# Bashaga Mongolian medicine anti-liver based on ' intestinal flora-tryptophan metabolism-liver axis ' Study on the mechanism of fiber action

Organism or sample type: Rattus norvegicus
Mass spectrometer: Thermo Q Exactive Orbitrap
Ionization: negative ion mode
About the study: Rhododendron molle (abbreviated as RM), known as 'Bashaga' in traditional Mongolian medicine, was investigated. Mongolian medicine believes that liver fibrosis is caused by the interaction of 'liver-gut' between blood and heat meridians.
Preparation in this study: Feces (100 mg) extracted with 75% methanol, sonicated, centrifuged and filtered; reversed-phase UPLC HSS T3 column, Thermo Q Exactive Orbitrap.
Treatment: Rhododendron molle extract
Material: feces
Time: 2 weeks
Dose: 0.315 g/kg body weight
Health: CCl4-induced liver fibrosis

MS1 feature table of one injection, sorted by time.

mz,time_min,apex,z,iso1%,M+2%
452.278,7.68,4.9e6,1,23,3
347.222,7.68,9.5e5,1,21,-
311.223,7.71,2.9e6,1,19,2
279.233,7.79,7.2e5,1,21,-
271.228,7.82,4.7e6,1,17,2
540.330,7.86,3.1e6,1,27,5
309.207,7.93,2.2e6,1,18,-
471.311,7.93,1.9e6,1,28,-
391.285,8.00,1.2e7,1,26,3
295.227,8.00,2.2e6,1,18,-
449.327,8.00,1.7e6,1,28,-
437.290,8.00,1.2e6,1,26,6
459.273,8.00,9.3e5,-,-,-
566.346,8.00,8.2e5,1,27,-
549.331,8.00,6.8e5,1,28,-
481.353,8.00,6.7e5,1,27,-
429.297,8.04,9.5e5,1,23,-
455.316,8.08,6.6e6,1,31,-
478.293,8.08,1.1e6,1,25,-
436.283,8.15,1.6e6,-,-,-
587.358,8.15,6.8e5,1,34,-
373.205,8.19,9.0e5,1,22,-
457.333,8.22,1.0e6,1,31,-
363.254,8.26,5.3e6,1,22,-
566.346,8.26,1.1e6,1,29,-
233.154,8.30,1.8e6,1,19,-
373.238,8.30,1.1e6,1,23,-
141.867,8.30,7.4e5,-,-,-
243.899,8.33,3.6e6,-,-,-
245.894,8.33,1.3e6,-,-,-
115.919,8.37,1.7e6,-,-,-
313.238,8.44,2.5e6,1,19,-
328.249,8.48,8.3e5,1,20,-
297.243,8.51,1.6e7,1,20,2
397.168,8.51,8.9e5,1,25,11
422.108,8.51,7.1e5,1,22,54
462.299,8.51,6.8e5,1,26,-
281.158,8.55,1.0e6,1,13,-
473.327,8.55,9.4e5,1,31,-
407.316,8.62,2.7e6,1,26,-
537.327,8.62,8.1e5,1,30,-
568.217,8.70,6.8e5,1,37,53
604.194,8.70,6.1e5,1,33,96
453.301,8.73,2.2e6,1,34,-
385.275,8.77,8.6e5,1,23,-
377.269,8.84,1.5e7,1,24,3
457.332,8.84,1.1e7,1,31,-
349.275,8.84,1.0e6,1,24,-
525.319,8.84,1.0e6,1,33,-
477.194,8.84,8.0e5,-,-,-
375.254,8.88,2.4e6,1,24,-
407.316,8.88,2.1e6,1,28,5
399.253,8.91,1.3e6,1,24,-
279.233,8.95,2.1e6,1,19,2
453.301,8.95,1.4e6,1,29,-
432.279,8.95,1.1e6,-,-,-
361.275,8.95,1.0e6,1,22,-
537.327,8.95,8.5e5,1,28,10
299.095,8.99,7.1e5,-,-,-
342.265,9.06,1.0e6,1,21,-
475.215,9.13,1.6e6,1,33,-
421.296,9.13,8.2e5,-,-,-
560.192,9.13,8.2e5,1,31,-
375.290,9.13,7.7e5,1,29,-
521.220,9.13,6.7e5,-,-,-
441.301,9.17,1.4e6,-,-,-
269.212,9.20,4.2e6,1,18,-
250.144,9.20,6.9e5,-,-,-
480.309,9.27,2.0e6,1,27,-
460.100,9.27,1.1e6,1,23,83
299.259,9.31,7.4e7,1,20,2
399.184,9.31,6.6e6,1,24,5
367.246,9.31,2.4e6,1,21,2
165.018,9.31,1.3e6,-,-,-
424.124,9.31,1.3e6,1,20,57
418.158,9.31,1.2e6,1,35,46
382.181,9.31,1.1e6,1,23,-
484.161,9.31,8.6e5,1,32,-
446.326,9.31,7.5e5,1,29,-
455.316,9.34,2.1e6,1,32,-
136.890,9.34,1.9e6,-,-,-
144.922,9.34,1.0e6,-,-,-
412.343,9.34,7.3e5,1,26,-
471.347,9.34,6.4e5,1,33,-
433.295,9.34,6.1e5,1,23,-
353.212,9.38,3.2e6,1,26,-
403.285,9.38,1.3e6,1,25,-
146.965,9.42,5.0e6,-,-,-
568.217,9.42,6.5e5,-,-,-
116.920,9.42,6.2e5,-,-,-
391.285,9.45,7.1e6,1,26,4
491.210,9.45,8.5e5,1,36,-
363.290,9.49,3.3e6,1,26,4
389.270,9.49,1.1e6,1,27,-
433.332,9.52,1.5e6,1,31,5
521.332,9.52,1.4e6,1,30,-
375.290,9.60,1.2e6,1,25,-
397.168,9.63,1.9e6,1,23,-
568.361,9.63,1.2e6,1,30,6
297.243,9.63,1.1e6,1,19,-
469.332,9.63,8.7e5,1,35,-
295.227,9.63,6.8e5,1,19,-
426.171,9.63,6.5e5,1,26,-
445.332,9.67,2.5e6,1,31,-
477.343,9.70,2.3e6,1,26,-
455.316,9.74,1.8e7,1,32,5
271.228,9.74,1.6e7,1,18,1
523.304,9.74,1.3e6,1,34,-
339.215,9.74,1.1e6,1,17,-
371.153,9.74,7.5e5,1,25,-
464.314,9.78,1.1e6,1,24,-
555.241,9.78,6.5e5,1,45,-
418.296,9.81,9.0e5,1,26,-
475.342,9.81,7.5e5,1,31,-
521.333,9.85,1.9e6,1,30,-
547.348,9.85,1.1e6,1,30,-
435.348,9.88,2.4e6,1,30,4
389.306,9.96,1.4e6,1,26,4
405.301,9.99,1.4e7,1,28,4
403.285,9.99,1.5e6,1,27,-
265.148,9.99,1.2e6,1,12,6
427.283,9.99,6.6e5,1,28,-
505.226,10.03,9.7e5,1,36,-
455.316,10.06,1.8e6,1,30,-
100.932,10.06,1.1e6,-,-,-
377.306,10.10,1.7e6,1,28,-
547.348,10.13,2.8e6,1,29,5
545.391,10.21,2.9e6,1,33,8
377.142,10.21,2.2e6,1,27,-
136.890,10.21,2.1e6,-,-,-
469.332,10.21,8.9e5,1,34,-
518.372,10.21,7.2e5,-,-,-
528.401,10.21,6.3e5,1,37,-
271.228,10.24,1.9e7,1,17,1
100.932,10.24,1.6e6,-,-,-
339.215,10.24,1.5e6,1,19,-
371.153,10.24,1.2e6,-,-,-
356.205,10.24,9.3e5,1,19,-
439.285,10.24,8.0e5,1,31,-
285.243,10.28,1.4e7,1,18,2
385.168,10.28,1.4e6,1,24,-
353.231,10.28,1.2e6,1,20,-
340.285,10.28,7.4e5,1,21,-
623.416,10.31,9.4e5,-,-,-
297.153,10.35,7.1e5,1,16,-
441.301,10.39,1.3e7,1,31,5
327.127,10.39,3.2e6,1,16,-
165.018,10.39,1.6e6,-,-,-
541.226,10.39,1.5e6,1,37,-
509.288,10.39,9.8e5,1,31,-
216.853,10.46,6.8e5,-,-,-
434.273,10.49,1.3e6,1,26,-
427.158,10.56,1.3e6,1,25,-
297.243,10.56,8.8e5,1,21,-
541.262,10.56,8.8e5,1,39,-
417.301,10.60,1.2e6,1,26,-
388.285,10.60,8.4e5,1,33,-
391.321,10.63,1.5e7,1,27,4
144.922,10.63,3.4e6,-,-,-
491.246,10.63,2.2e6,1,36,-
128.009,10.63,1.8e6,1,5,-
437.327,10.63,1.1e6,1,33,-
427.298,10.63,8.5e5,1,32,32
353.142,10.67,9.2e5,-,-,-
339.232,10.70,8.4e7,1,25,3
136.890,10.70,2.0e6,-,-,-
354.301,10.70,1.1e6,1,23,-
163.111,10.70,6.8e5,-,-,-
426.301,10.74,6.3e5,-,-,-
403.158,10.78,1.4e6,1,28,-
132.922,10.81,9.5e5,-,-,-
165.018,10.85,3.0e6,-,-,-
392.316,10.85,8.1e5,-,-,-
341.142,10.88,8.4e6,1,20,-
128.009,10.88,2.3e6,-,-,-
426.120,10.88,9.3e5,1,27,-
112.984,10.88,7.2e5,-,-,-
113.925,10.92,1.3e6,-,-,-
379.158,10.95,2.5e7,1,28,3
116.927,10.95,2.3e7,1,0,2
117.927,10.95,2.7e6,1,7,-
464.135,10.95,2.0e6,1,27,-
631.526,10.95,1.6e6,1,41,11
429.173,10.95,1.6e6,1,30,-
377.163,10.95,1.2e6,1,18,-
455.316,10.95,1.1e6,1,32,-
114.933,10.95,1.1e6,-,-,-
398.131,10.95,6.9e5,1,29,30
136.890,10.99,2.8e6,-,-,-
121.028,10.99,1.5e6,-,-,-
549.364,10.99,1.4e6,1,35,-
132.922,10.99,1.2e6,-,-,-
135.893,10.99,1.0e6,-,-,-
455.210,10.99,6.8e5,-,-,-
431.316,11.03,2.7e6,1,32,-
475.342,11.03,1.8e6,1,27,-
575.267,11.03,7.1e5,1,39,-
433.332,11.10,6.3e5,1,30,-
129.974,11.20,6.3e5,-,-,-
368.317,11.46,7.1e5,-,-,-
200.858,11.53,2.0e6,-,-,-
234.819,11.53,7.5e5,-,-,-
312.836,11.53,7.2e5,-,-,-
445.332,11.56,4.8e6,1,30,-
132.922,11.56,1.3e6,-,-,-
299.259,11.56,1.1e6,1,18,-
545.257,11.56,8.9e5,1,37,-
511.309,11.56,7.8e5,1,35,-
201.905,11.56,7.7e5,-,-,-
134.893,11.60,1.9e7,-,-,-
136.890,11.60,6.2e6,-,-,-
135.893,11.60,2.2e6,1,6,34
627.208,11.60,9.3e5,-,-,-
132.899,11.60,8.7e5,-,-,-
165.018,11.63,5.3e6,-,-,-
115.919,11.67,3.8e7,1,0,-
116.927,11.67,1.3e7,1,0,-
144.922,11.67,7.3e6,1,1,1
355.158,11.67,6.5e6,1,20,-
116.920,11.67,4.5e6,-,-,-
135.970,11.67,1.7e6,-,-,-
132.922,11.67,1.7e6,-,-,-
121.028,11.67,1.5e6,-,-,-
264.944,11.67,1.2e6,1,11,-
440.135,11.67,1.1e6,-,-,-
145.922,11.67,8.3e5,1,13,-
101.932,11.67,8.0e5,-,-,-
419.353,11.78,4.8e6,1,29,4
381.173,11.85,6.3e6,1,24,2
466.151,11.85,1.4e6,1,25,-
161.912,11.88,4.1e6,-,-,-
249.996,11.88,2.0e6,1,10,-
165.018,11.95,6.5e6,1,8,-
100.932,11.95,5.9e6,-,-,-
121.028,11.95,2.0e6,1,6,-
113.925,11.95,1.5e6,-,-,-
117.918,11.95,1.2e6,-,-,-
459.348,12.10,1.4e6,1,36,-
105.959,12.10,8.0e5,-,-,-
135.970,12.45,4.1e6,-,-,-
149.993,12.56,6.0e6,1,6,1
105.959,12.56,1.9e6,-,-,-
297.243,12.63,8.8e5,1,15,-
161.912,12.78,2.8e6,-,-,-
247.892,12.78,1.0e6,-,-,-
132.922,12.81,9.7e5,-,-,-
617.510,12.81,7.9e5,1,38,-
